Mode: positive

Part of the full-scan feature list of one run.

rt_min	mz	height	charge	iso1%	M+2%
7.54	113.017	1.1e1	-	-	-
7.54	112.517	9.1e0	-	-	-
7.55	139.994	1.2e1	-	-	-
7.56	387.169	4.3e1	1	26	-
7.56	507.369	2.0e1	-	-	-
7.56	685.456	1.8e1	-	-	-
7.56	151.116	1.3e1	-	-	-
7.56	111.522	1.2e1	-	-	-
7.56	712.430	1.1e1	-	-	-
7.56	713.395	1.0e1	-	-	-
7.56	401.208	9.1e0	-	-	-
7.56	139.020	4.1e0	-	-	-
7.58	386.173	1.5e1	-	-	-
7.58	112.963	9.4e0	-	-	-
7.58	268.072	7.1e0	-	-	-
7.59	156.981	1.0e1	-	-	-
7.59	155.975	4.4e0	-	-	-
7.59	165.132	2.8e1	-	-	-
7.59	159.969	1.2e1	-	-	-
7.63	114.969	1.4e1	-	-	-
7.64	135.080	5.1e0	-	-	-
7.65	156.962	9.1e0	-	-	-
7.66	119.089	3.1e1	-	-	-
7.66	237.146	2.5e1	-	-	-
7.66	121.106	2.3e1	-	-	-
7.66	309.108	1.7e1	-	-	-
7.66	145.931	1.6e1	-	-	-
7.66	109.106	9.1e0	-	-	-
7.66	537.159	7.1e0	-	-	-
7.67	453.272	3.0e1	-	-	-
7.67	749.300	2.2e1	-	-	-
7.67	107.085	1.2e1	-	-	-
7.67	496.223	1.0e1	-	-	-
7.68	137.133	3.0e1	-	-	-
7.68	440.192	7.9e0	-	-	-
7.69	105.068	1.3e1	-	-	-
7.69	156.983	1.1e1	-	-	-
7.70	158.003	1.4e1	-	-	-
7.72	273.087	1.2e1	-	-	-
7.73	135.115	1.4e1	-	-	-
7.74	147.974	4.1e0	-	-	-
7.75	115.969	1.9e1	-	-	-
7.75	149.956	8.3e0	-	-	-
7.75	176.971	7.1e0	-	-	-
7.75	110.519	5.4e0	-	-	-
7.75	115.963	1.3e1	-	-	-
7.76	139.025	4.1e0	-	-	-
7.77	100.507	1.6e1	-	-	-
7.77	112.518	9.1e0	-	-	-
7.78	293.216	5.1e0	-	-	-
7.79	140.994	6.8e0	-	-	-
7.79	124.959	4.1e0	-	-	-
7.80	159.967	1.9e1	-	-	-
7.80	111.985	1.8e1	-	-	-
7.80	171.149	4.1e0	-	-	-
7.80	143.961	1.5e1	-	-	-
7.80	176.964	5.1e0	-	-	-
7.80	138.983	5.1e0	-	-	-
7.80	102.097	4.1e0	-	-	-
7.81	129.999	6.1e0	-	-	-
7.81	137.984	3.0e0	-	-	-
7.81	155.981	3.0e0	-	-	-
7.83	111.519	1.3e1	-	-	-
7.83	179.145	7.1e0	-	-	-
7.83	113.019	7.0e0	-	-	-
7.84	156.964	1.5e1	-	-	-
7.84	159.963	1.4e1	-	-	-
7.85	114.973	1.0e1	-	-	-
7.85	321.886	4.1e0	-	-	-
7.85	138.975	3.0e0	-	-	-
7.85	101.505	3.0e0	-	-	-
7.87	110.019	2.3e1	-	-	-
7.87	681.253	8.1e0	-	-	-
7.87	100.012	7.1e0	-	-	-
7.88	143.965	1.0e1	-	-	-
7.89	679.261	1.8e1	-	-	-
7.89	617.248	5.1e0	-	-	-
7.90	505.274	1.5e1	-	-	-
7.90	684.268	8.1e0	-	-	-
7.90	609.296	8.1e0	-	-	-
7.90	153.981	6.1e0	-	-	-
7.91	182.184	4.1e0	-	-	-
7.91	114.074	3.0e0	-	-	-
7.91	531.300	4.0e1	-	-	-
7.92	111.986	2.3e1	-	-	-
7.92	100.507	1.7e1	-	-	-
7.92	102.031	7.1e0	-	-	-
7.93	485.291	1.2e1	-	-	-
7.93	617.248	5.1e0	-	-	-
7.94	551.313	1.9e1	-	-	-
7.94	313.915	5.1e0	-	-	-
7.94	114.074	3.0e0	-	-	-
7.95	101.005	3.0e0	-	-	-
7.96	111.516	1.5e1	-	-	-
7.97	531.288	3.0e1	-	-	-
7.97	158.007	2.3e1	-	-	-
7.97	110.022	1.8e1	-	-	-
7.97	124.965	5.1e0	-	-	-
7.97	113.018	1.2e1	-	-	-
7.97	130.006	1.1e1	-	-	-
7.97	170.990	3.0e0	-	-	-
7.98	299.242	1.6e1	-	-	-
7.98	138.979	5.1e0	-	-	-
7.98	101.507	4.1e0	-	-	-
7.98	165.978	3.0e0	-	-	-
7.99	231.052	4.1e0	-	-	-
8.00	301.258	3.2e1	-	-	-
8.00	139.990	1.5e1	-	-	-
8.00	171.998	1.2e1	-	-	-
8.00	511.277	5.1e0	-	-	-
8.00	144.989	5.1e0	-	-	-
8.01	257.233	1.7e1	-	-	-
8.01	641.249	5.1e0	-	-	-
8.01	127.967	5.1e0	-	-	-
8.01	116.978	3.0e0	-	-	-
8.02	639.249	2.4e1	-	-	-
8.02	153.125	4.1e0	-	-	-
8.02	111.521	1.2e1	-	-	-
8.02	154.962	6.9e0	-	-	-
8.02	147.961	6.1e0	-	-	-
8.02	100.012	4.1e0	-	-	-
8.04	154.991	2.2e1	-	-	-
8.04	145.929	1.0e1	-	-	-
8.04	242.900	7.1e0	-	-	-
8.06	111.985	2.5e1	-	-	-
8.06	114.074	5.1e0	-	-	-
8.07	141.960	4.2e1	-	-	-
8.07	101.501	4.1e0	-	-	-
8.08	117.945	1.2e1	-	-	-
8.08	142.974	9.1e0	-	-	-
8.08	165.989	8.1e0	-	-	-
8.08	115.963	1.4e1	-	-	-
8.10	169.981	1.8e1	-	-	-
8.11	171.146	4.1e0	-	-	-
8.12	171.989	1.8e1	-	-	-
8.13	156.968	1.5e1	-	-	-
8.13	112.964	1.2e1	-	-	-
8.13	149.022	8.1e0	-	-	-
8.13	243.884	7.6e0	-	-	-
8.13	112.517	7.1e0	-	-	-
8.14	145.959	9.3e0	-	-	-
8.15	147.975	4.1e0	-	-	-
8.15	129.947	3.0e0	-	-	-
8.17	169.975	1.7e1	-	-	-
8.17	154.987	1.1e1	-	-	-
8.17	117.940	8.1e0	-	-	-
8.18	303.890	1.1e1	-	-	-
8.19	241.889	2.3e1	-	-	-
8.19	102.124	5.1e0	-	-	-
8.19	142.966	7.1e0	-	-	-
8.20	110.017	3.0e1	-	-	-
8.20	143.957	1.3e1	-	-	-
8.20	113.016	9.1e0	-	-	-
8.20	101.070	6.1e0	-	-	-
8.20	229.205	3.0e0	-	-	-
8.21	153.014	5.1e0	-	-	-
8.22	110.021	2.6e1	-	-	-
8.23	115.968	1.7e1	-	-	-
8.24	147.969	5.1e0	-	-	-
8.24	130.008	9.3e0	-	-	-
8.25	100.008	7.1e0	-	-	-
8.25	149.954	7.1e0	-	-	-
8.25	116.970	3.0e0	-	-	-
8.27	139.994	1.7e1	-	-	-
8.27	112.519	1.0e1	-	-	-
8.27	142.964	8.1e0	-	-	-
8.29	171.999	1.6e1	-	-	-
8.30	139.986	1.2e1	-	-	-
8.30	236.167	3.2e0	-	-	-
8.31	101.508	5.1e0	-	-	-
8.31	176.970	3.0e0	-	-	-
8.32	303.888	1.3e1	-	-	-
8.32	114.974	9.1e0	-	-	-
8.32	130.012	9.1e0	-	-	-
8.32	113.008	8.1e0	-	-	-
8.33	158.009	1.8e1	-	-	-
8.33	208.942	5.1e0	-	-	-
8.34	138.982	4.1e0	-	-	-
8.34	109.022	4.1e0	-	-	-
8.35	137.964	7.1e0	-	-	-
8.35	156.969	1.6e1	-	-	-
8.35	170.986	4.1e0	-	-	-
8.35	503.232	3.0e0	-	-	-
8.36	110.020	2.7e1	-	-	-
8.36	258.885	1.5e1	-	-	-
8.36	117.935	9.1e0	-	-	-
8.36	101.012	8.1e0	-	-	-
8.37	111.983	2.0e1	-	-	-
8.37	149.952	7.1e0	-	-	-
8.38	303.883	1.1e1	-	-	-
8.39	548.295	3.0e0	-	-	-
8.40	101.506	5.1e0	-	-	-
8.41	155.966	5.1e0	-	-	-
8.42	111.523	1.0e1	-	-	-
8.43	165.988	4.1e0	-	-	-
8.44	154.992	1.9e1	-	-	-
8.45	265.087	4.4e0	-	-	-
8.46	159.963	1.5e1	-	-	-
8.46	114.969	1.2e1	-	-	-
8.46	113.016	7.1e0	-	-	-
8.46	258.891	1.1e1	-	-	-
8.47	112.521	7.1e0	-	-	-
8.48	115.966	2.3e1	-	-	-
8.48	171.997	1.4e1	-	-	-
8.49	101.070	6.8e0	-	-	-
8.49	256.894	5.1e0	-	-	-
8.49	102.007	4.1e0	-	-	-
8.50	100.509	2.2e1	-	-	-
8.52	156.968	1.5e1	-	-	-
8.52	111.521	1.4e1	-	-	-
8.52	201.013	6.0e0	-	-	-
8.52	158.001	2.5e1	-	-	-
8.52	154.995	1.4e1	-	-	-
8.52	241.880	1.4e1	-	-	-
8.52	453.786	3.3e0	-	-	-
8.53	110.020	2.5e1	-	-	-
8.53	111.983	2.2e1	-	-	-
8.55	169.981	2.5e1	-	-	-
8.55	124.956	8.9e0	-	-	-
8.55	494.810	3.0e0	-	-	-
8.56	154.987	1.9e1	-	-	-
8.56	184.988	1.6e1	-	-	-
8.56	258.898	1.5e1	-	-	-
8.57	115.967	1.8e1	-	-	-
8.57	143.968	1.1e1	-	-	-
8.57	148.970	3.0e0	-	-	-
8.59	126.964	7.1e0	-	-	-
8.60	149.955	9.1e0	-	-	-
8.61	149.950	1.0e1	-	-	-
8.61	124.966	4.1e0	-	-	-
8.61	147.933	3.0e0	-	-	-
8.62	141.961	3.6e1	-	-	-
8.62	158.000	2.0e1	-	-	-
8.62	114.969	1.2e1	-	-	-
8.62	112.961	1.1e1	-	-	-
8.62	176.973	6.6e0	-	-	-
8.62	143.041	5.1e0	-	-	-
8.63	140.999	1.1e1	-	-	-
8.63	208.946	4.1e0	-	-	-
8.63	113.017	8.2e0	-	-	-
8.64	158.008	1.7e1	-	-	-
8.64	144.984	6.1e0	-	-	-
8.65	156.965	1.5e1	-	-	-
8.65	101.502	6.1e0	-	-	-
8.68	171.994	1.8e1	-	-	-
8.68	130.005	9.1e0	-	-	-
8.68	160.970	6.1e0	-	-	-
8.69	114.022	3.0e0	-	-	-
8.72	131.973	4.1e0	-	-	-
8.72	137.963	3.0e0	-	-	-
8.73	184.986	2.0e1	-	-	-
8.74	112.522	4.7e0	-	-	-
8.75	110.018	2.6e1	-	-	-
8.75	139.992	1.8e1	-	-	-
8.76	111.522	1.5e1	-	-	-
8.77	115.965	2.1e1	-	-	-
8.77	153.979	5.9e0	-	-	-
8.78	102.037	5.1e0	-	-	-
8.79	143.967	1.7e1	-	-	-
8.79	159.964	1.5e1	-	-	-
8.79	171.148	5.1e0	-	-	-
8.79	143.047	5.1e0	-	-	-
8.81	126.964	8.1e0	-	-	-
8.82	111.983	2.2e1	-	-	-
8.82	125.981	7.0e0	-	-	-
8.82	147.963	6.1e0	-	-	-
8.83	143.962	2.2e1	-	-	-
8.83	158.008	2.0e1	-	-	-
8.83	100.010	6.1e0	-	-	-
8.83	114.018	4.1e0	-	-	-
8.85	276.201	4.1e0	-	-	-
8.85	265.869	3.8e0	-	-	-
8.87	111.519	1.7e1	-	-	-
8.87	100.015	7.0e0	-	-	-
8.88	125.976	7.1e0	-	-	-
8.89	102.127	6.7e0	-	-	-
8.89	417.224	3.0e0	-	-	-
8.90	127.965	6.1e0	-	-	-
8.90	101.004	3.0e0	-	-	-
8.90	176.975	8.1e0	-	-	-
8.90	109.023	5.1e0	-	-	-
8.91	171.995	2.2e1	-	-	-
8.91	139.988	2.0e1	-	-	-
8.91	102.037	5.4e0	-	-	-
8.92	158.003	1.7e1	-	-	-
8.92	101.067	6.1e0	-	-	-
8.93	169.980	1.2e1	-	-	-
8.93	102.013	7.1e0	-	-	-
8.93	142.989	5.1e0	-	-	-
8.93	180.999	3.0e0	-	-	-
8.94	112.961	1.5e1	-	-	-
8.94	151.949	3.6e0	-	-	-
8.94	160.978	3.0e0	-	-	-
8.95	114.076	4.1e0	-	-	-
8.97	102.033	7.1e0	-	-	-
8.99	127.967	4.4e0	-	-	-
8.99	127.047	4.2e0	-	-	-
8.99	126.971	4.1e0	-	-	-
9.00	112.513	6.1e0	-	-	-
9.01	433.244	4.2e1	-	-	-
9.01	169.981	1.8e1	-	-	-
9.02	479.082	3.0e0	-	-	-
9.03	121.065	4.0e1	-	-	-
9.03	267.125	3.9e1	-	-	-
9.03	111.984	2.3e1	-	-	-
9.03	487.093	2.1e1	-	-	-
9.03	144.983	5.1e0	-	-	-
9.04	112.961	2.1e1	-	-	-
9.04	386.203	7.1e0	-	-	-
9.04	193.003	6.1e0	-	-	-
9.04	200.989	4.1e0	-	-	-
9.06	466.225	4.0e1	-	-	-
9.06	419.219	3.5e1	-	-	-
9.06	140.959	5.3e0	-	-	-
9.06	410.168	2.4e1	-	-	-
9.06	143.962	2.0e1	-	-	-
9.06	281.103	1.8e1	-	-	-
9.06	488.270	1.5e1	-	-	-
9.06	100.011	1.1e1	-	-	-
9.06	370.164	6.1e0	-	-	-
9.07	184.982	1.4e1	-	-	-
9.07	101.074	6.1e0	-	-	-
9.09	223.991	6.1e0	-	-	-
9.09	102.099	5.1e0	-	-	-
9.11	158.003	2.0e1	-	-	-
9.11	171.995	1.4e1	-	-	-
9.11	106.069	5.6e0	-	-	-
9.12	159.968	1.4e1	-	-	-
9.12	101.069	6.1e0	-	-	-
9.13	433.241	3.5e1	-	-	-
9.14	117.967	1.0e1	-	-	-
9.14	131.974	5.1e0	-	-	-
9.15	112.519	1.3e1	-	-	-
9.16	474.255	3.4e1	-	-	-
9.16	111.521	1.7e1	-	-	-
9.17	147.970	6.1e0	-	-	-
9.17	420.241	7.1e0	-	-	-
9.17	101.015	5.1e0	-	-	-
9.17	100.961	3.0e0	-	-	-
9.18	486.094	1.8e1	-	-	-
9.18	425.135	1.2e1	-	-	-
9.18	112.964	1.2e1	-	-	-
9.19	121.067	2.7e1	-	-	-
9.19	241.892	2.0e1	-	-	-
9.19	143.957	1.4e1	-	-	-
9.19	204.976	5.1e0	-	-	-
9.20	321.905	3.0e0	-	-	-
9.21	419.231	3.0e1	-	-	-
9.21	426.137	4.1e0	-	-	-
9.23	410.166	1.3e1	-	-	-
9.24	119.048	4.1e0	-	-	-
9.25	105.070	3.2e1	-	-	-
9.25	121.064	2.2e1	-	-	-
9.25	154.994	1.8e1	-	-	-
9.27	433.242	3.2e1	-	-	-
9.27	115.970	1.9e1	-	-	-
9.27	138.989	4.1e0	-	-	-
9.27	116.974	4.1e0	-	-	-
9.28	410.180	7.2e0	-	-	-
9.28	455.203	5.1e0	-	-	-
9.28	131.975	3.0e0	-	-	-
9.28	113.014	1.2e1	-	-	-
9.28	208.947	4.1e0	-	-	-
9.28	127.975	3.0e0	-	-	-
9.29	100.014	9.0e0	-	-	-
9.31	184.981	1.5e1	-	-	-
9.31	176.978	5.1e0	-	-	-
9.32	117.933	7.2e0	-	-	-
9.33	112.517	1.6e1	-	-	-
9.33	142.967	9.6e0	-	-	-
9.33	149.953	8.1e0	-	-	-
9.34	143.963	1.6e1	-	-	-
9.34	169.984	1.4e1	-	-	-
9.35	149.023	5.1e0	-	-	-
9.37	112.953	9.3e0	-	-	-
9.37	102.014	8.1e0	-	-	-
9.38	158.001	1.2e1	-	-	-
9.38	274.842	4.1e0	-	-	-
9.39	115.963	2.0e1	-	-	-
9.39	223.985	7.1e0	-	-	-
9.42	101.069	6.1e0	-	-	-
9.42	163.991	6.1e0	-	-	-
9.42	110.521	5.1e0	-	-	-
9.42	230.253	3.0e0	-	-	-
9.44	142.997	4.1e0	-	-	-
9.45	111.985	1.8e1	-	-	-
9.45	236.934	7.1e0	-	-	-
9.45	154.995	1.8e1	-	-	-
9.46	102.029	5.1e0	-	-	-
9.47	139.987	2.3e1	-	-	-
9.47	130.006	1.3e1	-	-	-
9.48	114.978	8.6e0	-	-	-
9.48	163.984	4.1e0	-	-	-
9.49	112.521	7.7e0	-	-	-
9.50	101.011	4.1e0	-	-	-
9.52	141.960	3.9e1	-	-	-
9.52	391.276	6.1e0	-	-	-
9.53	110.019	3.5e1	-	-	-
9.53	158.005	1.6e1	-	-	-
9.54	113.014	1.1e1	-	-	-
